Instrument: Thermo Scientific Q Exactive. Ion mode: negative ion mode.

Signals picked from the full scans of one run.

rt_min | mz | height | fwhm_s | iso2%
2.58 | 198.954 | 6.6e5 | 40 | -
2.59 | 216.981 | 5.7e5 | 5 | -
2.60 | 132.013 | 8.5e5 | 10 | 6
2.60 | 162.842 | 4.4e5 | 5 | -
2.60 | 164.839 | 4.2e5 | 7 | -
2.61 | 155.911 | 1.5e6 | 4 | 80
2.62 | 182.930 | 3.1e6 | 3 | 45
2.62 | 142.999 | 2.8e6 | 8 | 1
2.62 | 96.970 | 8.0e5 | 10 | -
2.62 | 189.040 | 6.0e5 | 6 | -
2.62 | 168.067 | 5.3e5 | 17 | -
2.63 | 134.895 | 5.5e6 | 5 | -
2.63 | 226.996 | 2.3e6 | 5 | 34
2.63 | 160.842 | 2.2e6 | 10 | 95
2.63 | 209.949 | 2.1e6 | 4 | 13
2.63 | 208.986 | 1.8e6 | 7 | 33
2.63 | 136.892 | 1.8e6 | 5 | -
2.63 | 254.080 | 8.1e5 | 4 | 33
2.63 | 164.836 | 6.7e5 | 10 | -
2.63 | 226.012 | 6.3e5 | 12 | 29
2.63 | 135.895 | 6.1e5 | 5 | -
2.63 | 173.009 | 5.0e5 | 8 | -
2.63 | 167.837 | 3.9e5 | 7 | -
2.64 | 153.869 | 8.9e5 | 7 | -
2.64 | 201.802 | 6.3e5 | 7 | -
2.64 | 155.866 | 5.8e5 | 7 | -
2.65 | 197.808 | 6.3e6 | 7 | 46
2.65 | 195.811 | 5.0e6 | 7 | -
2.81 | 156.991 | 6.0e5 | 30 | -
2.83 | 103.040 | 1.1e6 | 14 | -
2.84 | 89.024 | 7.4e6 | 13 | 4
2.84 | 92.034 | 3.9e6 | 11 | -
2.86 | 132.868 | 1.7e6 | 32 | -
2.86 | 217.003 | 1.1e6 | 29 | -
2.86 | 201.025 | 5.3e5 | 29 | -
2.86 | 136.863 | 4.7e5 | 32 | -
2.87 | 134.865 | 1.3e6 | 16 | -
2.88 | 189.040 | 5.7e5 | 12 | -
2.89 | 105.017 | 6.9e5 | 20 | -
2.93 | 142.020 | 1.0e6 | 31 | -
2.96 | 218.103 | 1.1e7 | 9 | 1
2.96 | 112.986 | 1.2e6 | 177 | -
2.96 | 246.075 | 4.2e5 | 8 | -
2.97 | 164.072 | 1.4e7 | 8 | -
2.97 | 254.982 | 3.4e6 | 8 | 5
2.97 | 203.083 | 2.3e6 | 7 | -
2.97 | 281.099 | 9.9e5 | 7 | -
2.97 | 147.045 | 5.5e5 | 8 | -
2.99 | 182.988 | 5.1e5 | 179 | -
3.00 | 146.966 | 1.1e6 | 27 | -
3.02 | 119.035 | 6.6e5 | 17 | -
3.06 | 160.061 | 6.2e5 | 9 | -
3.07 | 130.051 | 4.7e5 | 27 | -
3.10 | 79.957 | 4.9e5 | 5 | -
3.10 | 116.035 | 3.7e5 | 12 | -
3.11 | 125.899 | 5.1e5 | 151 | -
3.11 | 216.099 | 4.9e5 | 3 | -
3.12 | 124.052 | 3.9e5 | 6 | -
3.13 | 128.035 | 3.2e6 | 8 | 7
3.13 | 146.046 | 8.5e5 | 6 | -
3.13 | 187.072 | 6.7e5 | 6 | 29
3.14 | 237.091 | 1.3e7 | 7 | 4
3.14 | 121.030 | 3.7e6 | 182 | -
3.14 | 125.011 | 6.3e5 | 8 | -
3.14 | 187.097 | 4.5e5 | 9 | -
3.14 | 305.045 | 4.3e5 | 5 | -
3.14 | 362.106 | 4.2e5 | 5 | -
3.14 | 231.098 | 4.1e5 | 5 | -
3.14 | 195.033 | 3.8e5 | 5 | -
3.14 | 124.007 | 2.7e7 | 9 | 5
3.14 | 165.019 | 3.7e6 | 6 | -
3.14 | 159.030 | 1.6e6 | 6 | -
3.14 | 271.004 | 4.1e5 | 11 | -
3.15 | 115.004 | 1.3e6 | 8 | -
3.15 | 79.957 | 7.2e5 | 6 | -
3.16 | 119.976 | 1.1e6 | 10 | -
3.17 | 129.019 | 1.5e6 | 8 | -
3.17 | 85.029 | 4.5e5 | 15 | -
3.19 | 152.986 | 1.6e6 | 9 | 5
3.19 | 130.040 | 5.6e5 | 5 | -
3.19 | 159.066 | 5.2e5 | 15 | -
3.19 | 134.895 | 5.0e5 | 15 | -
3.20 | 224.023 | 5.8e6 | 9 | 4
3.20 | 205.072 | 5.6e5 | 12 | -
3.21 | 130.135 | 5.8e5 | 5 | -
3.22 | 94.981 | 1.1e6 | 86 | -
3.23 | 145.014 | 1.5e7 | 15 | 4
3.23 | 101.024 | 3.7e6 | 15 | 3
3.24 | 130.087 | 4.6e7 | 35 | -
3.24 | 140.035 | 4.3e5 | 15 | -
3.26 | 73.029 | 5.9e5 | 156 | -
3.27 | 126.905 | 6.8e5 | 89 | -
3.27 | 325.184 | 4.3e5 | 56 | -
3.28 | 311.169 | 5.5e5 | 49 | -
3.29 | 212.090 | 5.2e5 | 31 | -
3.29 | 130.040 | 5.0e5 | 4 | -
3.29 | 157.123 | 3.8e5 | 103 | -
3.30 | 155.002 | 2.5e6 | 108 | -
3.30 | 117.019 | 9.5e5 | 27 | -
3.32 | 130.135 | 4.9e5 | 5 | -
3.36 | 283.264 | 9.3e5 | 108 | -
3.37 | 255.233 | 1.6e6 | 132 | -
3.38 | 161.045 | 4.3e5 | 27 | -
3.38 | 128.072 | 3.8e5 | 31 | -
3.42 | 130.135 | 5.1e5 | 4 | -
3.45 | 130.040 | 4.8e5 | 5 | -
3.49 | 148.044 | 2.1e6 | 30 | 5
3.62 | 130.135 | 4.3e5 | 8 | -
3.66 | 130.040 | 3.9e5 | 10 | -
3.81 | 124.051 | 4.2e5 | 6 | -
3.82 | 79.957 | 9.5e5 | 5 | -
3.83 | 123.963 | 5.0e5 | 5 | -
3.85 | 271.004 | 9.5e5 | 26 | -
3.85 | 125.007 | 3.7e5 | 14 | -
3.87 | 124.007 | 4.4e7 | 15 | 5
3.87 | 79.957 | 1.2e6 | 14 | -
3.87 | 125.011 | 1.0e6 | 14 | -
3.87 | 249.022 | 7.1e5 | 10 | -
3.90 | 180.067 | 3.4e6 | 32 | -
3.90 | 206.010 | 4.6e5 | 62 | -
3.94 | 124.052 | 4.3e5 | 5 | -
4.00 | 123.963 | 4.3e5 | 6 | -
4.24 | 160.935 | 3.7e5 | 63 | -
4.29 | 225.015 | 5.8e5 | 28 | -
4.31 | 105.017 | 9.0e5 | 108 | -
4.36 | 104.021 | 5.1e5 | 65 | -
4.42 | 79.957 | 9.5e5 | 14 | -
4.42 | 126.905 | 6.6e5 | 18 | -
4.42 | 122.976 | 4.6e5 | 32 | -
4.42 | 179.038 | 4.0e5 | 10 | -
4.43 | 116.072 | 2.8e7 | 12 | -
4.43 | 119.976 | 3.2e6 | 25 | 5
4.43 | 119.017 | 8.0e5 | 11 | -
4.43 | 123.963 | 4.5e5 | 5 | -
4.44 | 145.051 | 4.8e5 | 48 | -
4.44 | 134.866 | 3.6e5 | 53 | -
4.45 | 124.051 | 4.6e5 | 5 | -
4.48 | 146.966 | 1.3e6 | 47 | -
4.61 | 79.957 | 4.2e5 | 11 | -
4.64 | 126.905 | 4.2e5 | 4 | -
4.64 | 208.985 | 3.9e5 | 49 | -
4.71 | 126.905 | 4.2e5 | 5 | -
4.72 | 237.091 | 5.9e5 | 31 | -
4.78 | 126.905 | 3.6e5 | 3 | -
4.85 | 126.905 | 3.8e5 | 5 | -
4.91 | 126.905 | 3.7e5 | 3 | -
4.92 | 180.924 | 4.9e5 | 66 | -
5.05 | 126.905 | 5.1e5 | 8 | -
5.10 | 126.905 | 6.0e5 | 3 | -
5.12 | 141.070 | 3.6e5 | 7 | -
5.13 | 74.024 | 1.7e6 | 27 | -
5.13 | 116.929 | 4.6e5 | 59 | -
5.13 | 184.073 | 3.9e5 | 27 | -
5.16 | 105.038 | 1.0e6 | 29 | -
5.17 | 185.076 | 9.4e6 | 27 | 1
5.17 | 248.072 | 6.8e6 | 29 | -
5.17 | 221.053 | 5.0e6 | 9 | -
5.17 | 123.902 | 4.0e6 | 27 | -
5.17 | 379.146 | 3.6e6 | 11 | -
5.17 | 245.097 | 3.0e6 | 26 | 2
5.17 | 132.868 | 2.6e6 | 47 | -
5.17 | 134.866 | 2.4e6 | 25 | -
5.17 | 118.041 | 1.7e6 | 27 | -
5.17 | 223.050 | 1.6e6 | 9 | -
5.17 | 167.066 | 1.2e6 | 27 | -
5.17 | 378.149 | 8.8e5 | 10 | -
5.17 | 149.055 | 8.5e5 | 27 | -
5.17 | 136.863 | 6.7e5 | 49 | -
5.17 | 116.973 | 3.7e5 | 10 | -
5.18 | 92.034 | 2.6e6 | 27 | -
5.18 | 123.049 | 1.1e6 | 27 | -
5.18 | 136.052 | 3.9e5 | 28 | -
5.19 | 127.897 | 6.2e5 | 27 | -
5.21 | 86.000 | 1.4e6 | 175 | -
5.24 | 125.900 | 2.6e6 | 8 | -
5.25 | 141.071 | 3.7e5 | 8 | -
5.26 | 83.025 | 4.4e6 | 177 | -
5.26 | 140.964 | 3.9e5 | 9 | -
5.30 | 105.990 | 1.7e6 | 105 | -
5.32 | 125.900 | 2.6e6 | 14 | -
5.38 | 141.071 | 4.0e5 | 8 | -
5.39 | 223.020 | 5.6e5 | 60 | -
5.42 | 155.874 | 4.9e5 | 63 | -
5.43 | 201.025 | 1.2e6 | 42 | -
5.43 | 140.964 | 3.9e5 | 5 | -
5.47 | 141.071 | 4.0e5 | 5 | -
5.47 | 140.963 | 3.9e5 | 5 | -
5.50 | 119.035 | 4.4e5 | 76 | -
5.52 | 126.905 | 8.1e5 | 26 | -
5.53 | 281.108 | 4.0e6 | 2 | 4
5.53 | 156.927 | 1.1e6 | 4 | -
5.53 | 147.947 | 9.5e5 | 5 | 45
5.53 | 251.097 | 5.8e5 | 2 | -
5.54 | 263.097 | 2.0e7 | 2 | 5
5.54 | 147.068 | 4.7e6 | 2 | -
5.54 | 233.086 | 2.4e6 | 2 | 4
5.54 | 179.038 | 3.7e5 | 3 | -
5.54 | 141.071 | 3.6e5 | 3 | -
5.57 | 159.992 | 1.1e6 | 9 | -
5.57 | 132.946 | 5.3e5 | 7 | -
5.58 | 142.975 | 1.6e6 | 9 | -
5.58 | 356.941 | 4.0e5 | 6 | -
5.59 | 156.991 | 3.7e8 | 8 | 7
5.59 | 143.970 | 5.2e5 | 9 | -
5.59 | 744.853 | 3.8e5 | 5 | 73
5.60 | 352.945 | 2.3e7 | 6 | 21
5.60 | 254.968 | 1.7e7 | 6 | 14
5.60 | 450.922 | 1.0e7 | 5 | 27
5.60 | 548.898 | 3.5e6 | 5 | 30
5.60 | 646.876 | 1.1e6 | 5 | 42
5.60 | 408.911 | 8.1e5 | 6 | 29
5.60 | 310.934 | 7.5e5 | 7 | 19
5.60 | 506.888 | 4.0e5 | 6 | 39
5.61 | 336.971 | 2.5e6 | 9 | -
5.61 | 434.948 | 1.5e6 | 8 | 22
5.62 | 532.924 | 5.5e5 | 7 | 34
5.62 | 156.928 | 3.9e6 | 7 | -
5.68 | 216.028 | 5.5e5 | 4 | -
5.68 | 113.061 | 3.9e5 | 5 | -
5.69 | 156.928 | 1.3e6 | 4 | -
5.69 | 147.947 | 1.1e6 | 9 | -
5.69 | 149.945 | 4.9e5 | 9 | -
5.69 | 108.013 | 3.6e5 | 6 | -
5.70 | 83.025 | 2.4e6 | 7 | -
5.71 | 126.905 | 9.2e5 | 4 | -
5.71 | 281.108 | 4.6e5 | 4 | -
5.74 | 217.003 | 2.6e6 | 42 | -
5.74 | 123.902 | 2.3e6 | 3 | 36
5.74 | 105.989 | 1.5e6 | 7 | -
5.74 | 85.999 | 1.1e6 | 6 | -
5.74 | 132.868 | 9.4e5 | 2 | -
5.74 | 134.865 | 5.3e5 | 2 | -
5.75 | 118.051 | 4.4e6 | 6 | 1
5.75 | 126.905 | 1.1e6 | 3 | -
5.75 | 112.986 | 5.2e5 | 7 | -
5.75 | 105.017 | 4.2e5 | 4 | -
5.76 | 146.966 | 9.2e5 | 2 | -
5.77 | 238.994 | 1.9e6 | 3 | -
5.77 | 143.991 | 1.6e6 | 2 | -
5.77 | 119.017 | 1.6e6 | 2 | -
5.77 | 179.038 | 9.9e5 | 3 | -
5.77 | 113.061 | 4.0e5 | 2 | -
5.78 | 141.070 | 6.2e6 | 3 | -
5.78 | 320.997 | 4.1e6 | 3 | 8
5.78 | 403.000 | 3.4e6 | 3 | 8
5.78 | 485.003 | 2.3e6 | 3 | -
5.78 | 299.006 | 3.8e5 | 5 | -
5.79 | 567.006 | 1.6e6 | 3 | -
5.79 | 649.009 | 1.0e6 | 3 | -
5.79 | 731.012 | 8.2e5 | 3 | -
5.79 | 813.015 | 4.3e5 | 4 | -
5.80 | 127.001 | 3.1e6 | 21 | -
5.80 | 127.997 | 1.7e6 | 20 | -
5.80 | 116.973 | 1.2e6 | 12 | -
5.80 | 985.007 | 5.2e5 | 16 | -
5.80 | 118.970 | 4.0e5 | 17 | -
5.81 | 141.017 | 8.6e8 | 20 | -
5.81 | 809.022 | 6.3e5 | 12 | -
5.81 | 455.014 | 5.8e5 | 10 | -
5.81 | 223.125 | 5.6e5 | 4 | -
5.81 | 209.004 | 5.5e5 | 16 | -
5.83 | 838.042 | 2.7e6 | 7 | -
5.83 | 756.040 | 2.2e6 | 7 | -
5.83 | 386.783 | 1.4e6 | 12 | -
5.83 | 756.541 | 9.3e5 | 7 | -
5.83 | 799.046 | 8.4e5 | 7 | -
5.83 | 373.010 | 7.9e5 | 12 | -
5.83 | 468.704 | 7.2e5 | 12 | -
5.83 | 550.619 | 4.3e5 | 11 | -
5.84 | 305.023 | 2.4e8 | 14 | -
5.84 | 223.020 | 1.7e8 | 16 | 1
5.84 | 838.544 | 1.2e6 | 7 | -
5.84 | 291.007 | 1.0e6 | 13 | -
5.85 | 387.026 | 1.9e8 | 12 | 2
5.85 | 469.029 | 1.1e8 | 11 | -
5.85 | 715.038 | 3.0e7 | 8 | -
5.85 | 717.044 | 1.5e6 | 8 | -
5.85 | 961.547 | 8.5e5 | 6 | -
5.85 | 645.016 | 4.8e5 | 8 | -
5.85 | 140.993 | 4.8e5 | 6 | -
5.85 | 850.023 | 4.3e5 | 13 | -
5.85 | 551.032 | 6.9e7 | 11 | 3
5.85 | 633.035 | 4.4e7 | 10 | 4
5.85 | 797.041 | 1.5e7 | 8 | -
5.85 | 879.044 | 9.3e6 | 7 | 6
5.85 | 961.046 | 4.8e6 | 7 | 5
5.85 | 920.045 | 2.0e6 | 7 | -
5.85 | 797.543 | 1.3e6 | 7 | -
5.85 | 879.545 | 1.0e6 | 6 | -
5.85 | 920.547 | 9.7e5 | 8 | -
5.85 | 715.540 | 6.2e5 | 8 | -
5.85 | 551.450 | 3.9e5 | 7 | -
5.86 | 469.357 | 6.6e5 | 7 | -
5.87 | 716.042 | 5.6e6 | 10 | -
5.87 | 307.027 | 3.6e6 | 15 | -
5.87 | 305.195 | 1.8e6 | 8 | -
5.87 | 387.272 | 1.3e6 | 7 | -
5.87 | 674.037 | 8.4e5 | 7 | -
5.87 | 768.020 | 7.2e5 | 15 | -
5.88 | 141.071 | 9.9e6 | 10 | -
5.88 | 686.017 | 5.0e5 | 15 | -
5.89 | 142.020 | 3.8e7 | 20 | 1
5.90 | 143.021 | 7.4e6 | 20 | -
5.90 | 727.018 | 7.5e5 | 12 | -
5.90 | 390.034 | 4.3e5 | 12 | -
5.92 | 222.913 | 1.5e6 | 9 | -
5.93 | 140.963 | 1.1e7 | 6 | -
5.94 | 528.066 | 5.0e5 | 10 | -
5.94 | 891.024 | 4.6e5 | 12 | -
5.94 | 727.520 | 4.3e5 | 4 | -
5.95 | 574.993 | 1.0e6 | 19 | -
5.95 | 821.002 | 9.5e5 | 16 | -
5.95 | 446.063 | 8.1e5 | 16 | -
5.96 | 656.996 | 1.1e6 | 19 | -
5.96 | 738.999 | 1.1e6 | 17 | -
5.96 | 282.057 | 9.4e5 | 15 | -
5.96 | 903.005 | 7.6e5 | 16 | -
5.97 | 427.018 | 1.4e6 | 19 | -
5.97 | 509.021 | 8.2e5 | 19 | -
5.97 | 492.990 | 7.3e5 | 12 | -
5.98 | 141.036 | 7.0e5 | 9 | -
5.98 | 141.035 | 5.9e5 | 9 | -
5.99 | 143.991 | 1.4e6 | 6 | -
5.99 | 387.268 | 6.6e5 | 7 | -
5.99 | 140.998 | 5.9e5 | 4 | -
5.99 | 140.992 | 5.5e5 | 3 | -
5.99 | 305.192 | 1.1e6 | 6 | -
5.99 | 223.126 | 1.1e6 | 6 | -
5.99 | 99.006 | 6.1e5 | 8 | -
5.99 | 115.040 | 5.5e5 | 6 | -
6.00 | 200.054 | 4.8e6 | 16 | 1
6.00 | 364.060 | 1.1e6 | 13 | -
6.01 | 140.964 | 7.9e6 | 4 | -
6.01 | 222.915 | 8.6e5 | 4 | -
6.01 | 116.973 | 7.9e5 | 8 | -
6.01 | 304.854 | 7.9e5 | 7 | -
6.01 | 386.785 | 4.5e5 | 7 | -
6.02 | 345.015 | 2.7e6 | 15 | -
6.02 | 138.988 | 5.4e5 | 30 | -
6.03 | 181.009 | 9.6e5 | 9 | -
6.03 | 381.009 | 3.7e5 | 16 | -
6.04 | 263.012 | 1.8e6 | 15 | -
6.04 | 410.987 | 7.0e5 | 21 | -
6.04 | 389.291 | 4.7e5 | 61 | -
6.05 | 141.070 | 7.5e6 | 4 | -
6.06 | 99.006 | 6.3e5 | 7 | -
6.09 | 74.024 | 4.4e5 | 5 | -
6.11 | 89.024 | 7.3e5 | 11 | -
6.12 | 105.989 | 8.8e5 | 6 | -
6.12 | 99.007 | 4.9e5 | 2 | -
6.13 | 179.038 | 1.5e6 | 8 | -
6.13 | 299.006 | 5.0e5 | 24 | -
6.13 | 390.001 | 4.7e5 | 12 | -
6.13 | 155.071 | 4.1e5 | 8 | -
6.13 | 141.036 | 4.0e5 | 7 | -
6.13 | 320.034 | 3.7e5 | 6 | -
6.14 | 143.991 | 3.6e6 | 7 | -
6.14 | 118.051 | 3.5e6 | 15 | -
6.14 | 119.017 | 2.5e6 | 8 | -
6.14 | 156.028 | 1.2e6 | 6 | -
6.14 | 145.062 | 4.7e5 | 2 | -
6.15 | 203.028 | 1.4e6 | 3 | -
6.15 | 129.056 | 4.8e5 | 4 | -
6.15 | 113.061 | 3.8e5 | 8 | -
6.15 | 140.963 | 3.0e6 | 6 | -
6.16 | 147.946 | 1.3e6 | 37 | -
6.16 | 103.957 | 3.8e5 | 40 | -
6.17 | 149.945 | 5.8e5 | 41 | -
6.18 | 99.006 | 4.2e5 | 17 | -
6.19 | 126.905 | 1.2e6 | 8 | -
6.20 | 140.964 | 2.0e6 | 5 | -
6.21 | 146.966 | 6.0e6 | 7 | -
6.21 | 156.991 | 1.8e6 | 30 | 8
6.23 | 114.936 | 4.1e5 | 5 | -
6.24 | 74.024 | 9.2e5 | 22 | -
6.24 | 105.017 | 7.4e5 | 20 | -
6.24 | 125.899 | 7.2e5 | 6 | -
6.25 | 141.070 | 1.4e6 | 5 | -
6.25 | 116.929 | 5.1e5 | 14 | -
6.25 | 104.021 | 3.6e5 | 20 | -
6.27 | 86.000 | 9.9e5 | 70 | -
6.27 | 134.866 | 4.1e5 | 8 | -
6.34 | 117.019 | 4.0e6 | 9 | -
6.36 | 145.051 | 4.6e5 | 14 | -
6.38 | 140.964 | 6.9e5 | 2 | -
6.39 | 145.062 | 3.1e6 | 17 | -
6.39 | 201.025 | 1.3e6 | 26 | -
6.40 | 195.051 | 3.0e6 | 12 | 1
6.40 | 87.009 | 4.3e5 | 165 | -
6.41 | 119.035 | 5.9e5 | 28 | -
6.44 | 217.003 | 3.3e6 | 25 | -
6.44 | 180.923 | 7.2e5 | 14 | -
6.45 | 132.868 | 2.4e6 | 17 | -
6.45 | 134.865 | 2.0e6 | 8 | -
6.45 | 136.863 | 6.3e5 | 17 | -
6.46 | 155.874 | 6.6e5 | 12 | -
6.47 | 141.071 | 7.2e5 | 2 | -
6.48 | 186.038 | 4.8e5 | 18 | -
6.52 | 104.035 | 4.2e6 | 20 | -
6.56 | 114.936 | 6.3e5 | 18 | -
